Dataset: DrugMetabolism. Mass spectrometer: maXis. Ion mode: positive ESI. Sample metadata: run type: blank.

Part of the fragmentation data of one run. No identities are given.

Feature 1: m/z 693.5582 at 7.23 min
  mz:109.087 int:5
  mz:135.117 int:7
  mz:157.099 int:7
  mz:264.267 int:5
  mz:277.995 int:5
  mz:291.219 int:5
  mz:319.201 int:6
  mz:355.185 int:6
  mz:423.353 int:6
  mz:424.402 int:5
  mz:456.801 int:7
  mz:670.542 int:5
  mz:678.718 int:7
  mz:693.564 int:100

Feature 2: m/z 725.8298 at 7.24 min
  mz:118.090 int:17
  mz:137.103 int:23
  mz:175.129 int:14
  mz:233.176 int:15
  mz:327.085 int:15
  mz:439.215 int:18
  mz:495.276 int:15
  mz:551.324 int:27
  mz:582.387 int:14
  mz:607.382 int:52
  mz:608.415 int:24
  mz:663.449 int:100
  mz:664.455 int:72
  mz:725.832 int:98

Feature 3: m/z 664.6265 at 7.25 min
  mz:99.078 int:28
  mz:101.056 int:32
  mz:251.045 int:33
  mz:280.267 int:42
  mz:289.016 int:30
  mz:311.273 int:31
  mz:427.398 int:29
  mz:439.214 int:38
  mz:495.266 int:68
  mz:551.324 int:100
  mz:607.384 int:53
  mz:607.545 int:29
  mz:608.406 int:43
  mz:664.622 int:94

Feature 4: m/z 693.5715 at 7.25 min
  mz:175.132 int:8
  mz:214.980 int:4
  mz:217.999 int:5
  mz:224.132 int:6
  mz:283.244 int:5
  mz:307.268 int:5
  mz:397.139 int:6
  mz:454.292 int:4
  mz:522.398 int:5
  mz:667.384 int:6
  mz:675.590 int:6
  mz:690.067 int:5
  mz:691.482 int:6
  mz:693.562 int:100

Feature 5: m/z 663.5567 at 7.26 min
  mz:153.126 int:7
  mz:180.176 int:8
  mz:248.120 int:8
  mz:269.021 int:8
  mz:280.262 int:23
  mz:405.202 int:7
  mz:439.212 int:9
  mz:495.269 int:22
  mz:550.985 int:7
  mz:551.338 int:10
  mz:553.341 int:8
  mz:607.392 int:25
  mz:660.561 int:8
  mz:663.553 int:100

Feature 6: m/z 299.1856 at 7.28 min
  mz:133.100 int:6
  mz:163.065 int:5
  mz:168.039 int:9
  mz:238.802 int:5
  mz:239.149 int:22
  mz:253.166 int:6
  mz:282.942 int:5
  mz:283.181 int:20
  mz:284.190 int:14
  mz:297.124 int:8
  mz:299.182 int:100

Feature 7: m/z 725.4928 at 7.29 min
  mz:97.060 int:11
  mz:108.084 int:20
  mz:175.131 int:13
  mz:194.772 int:12
  mz:233.176 int:10
  mz:291.169 int:11
  mz:495.267 int:11
  mz:551.324 int:19
  mz:607.393 int:37
  mz:608.398 int:16
  mz:663.449 int:79
  mz:664.460 int:35
  mz:685.433 int:19
  mz:725.495 int:100

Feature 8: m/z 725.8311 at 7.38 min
  mz:117.088 int:17
  mz:155.049 int:10
  mz:175.127 int:10
  mz:176.136 int:9
  mz:233.174 int:11
  mz:251.187 int:10
  mz:496.273 int:9
  mz:525.857 int:11
  mz:551.335 int:12
  mz:663.448 int:22
  mz:664.457 int:19
  mz:685.446 int:8
  mz:724.175 int:12
  mz:725.830 int:100

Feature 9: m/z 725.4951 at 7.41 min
  mz:108.083 int:12
  mz:195.149 int:8
  mz:213.779 int:8
  mz:325.230 int:8
  mz:327.074 int:14
  mz:496.276 int:11
  mz:607.408 int:9
  mz:619.395 int:8
  mz:621.422 int:7
  mz:663.444 int:9
  mz:667.338 int:8
  mz:685.445 int:23
  mz:722.593 int:9
  mz:725.493 int:100

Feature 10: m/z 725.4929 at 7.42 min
  mz:147.113 int:6
  mz:158.988 int:6
  mz:175.130 int:7
  mz:353.910 int:6
  mz:368.012 int:6
  mz:380.261 int:6
  mz:439.210 int:7
  mz:494.940 int:8
  mz:639.265 int:6
  mz:664.457 int:6
  mz:702.019 int:8
  mz:718.819 int:6
  mz:723.396 int:8
  mz:725.492 int:100

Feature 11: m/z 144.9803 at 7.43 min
  mz:121.963 int:100
  mz:122.965 int:2
  mz:123.963 int:3
  mz:131.958 int:16
  mz:144.980 int:28

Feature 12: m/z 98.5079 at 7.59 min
  mz:86.005 int:8
  mz:86.999 int:92
  mz:88.003 int:8
  mz:96.005 int:100

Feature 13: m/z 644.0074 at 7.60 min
  mz:149.067 int:7
  mz:181.032 int:6
  mz:312.811 int:6
  mz:531.685 int:6
  mz:533.201 int:5
  mz:535.713 int:6
  mz:537.293 int:7
  mz:549.351 int:6
  mz:563.699 int:7
  mz:589.167 int:7
  mz:622.040 int:5
  mz:636.586 int:6
  mz:641.000 int:12
  mz:644.012 int:100

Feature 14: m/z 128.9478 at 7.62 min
  mz:86.964 int:5
  mz:88.947 int:7
  mz:97.002 int:14
  mz:100.957 int:6
  mz:116.982 int:6
  mz:128.948 int:100
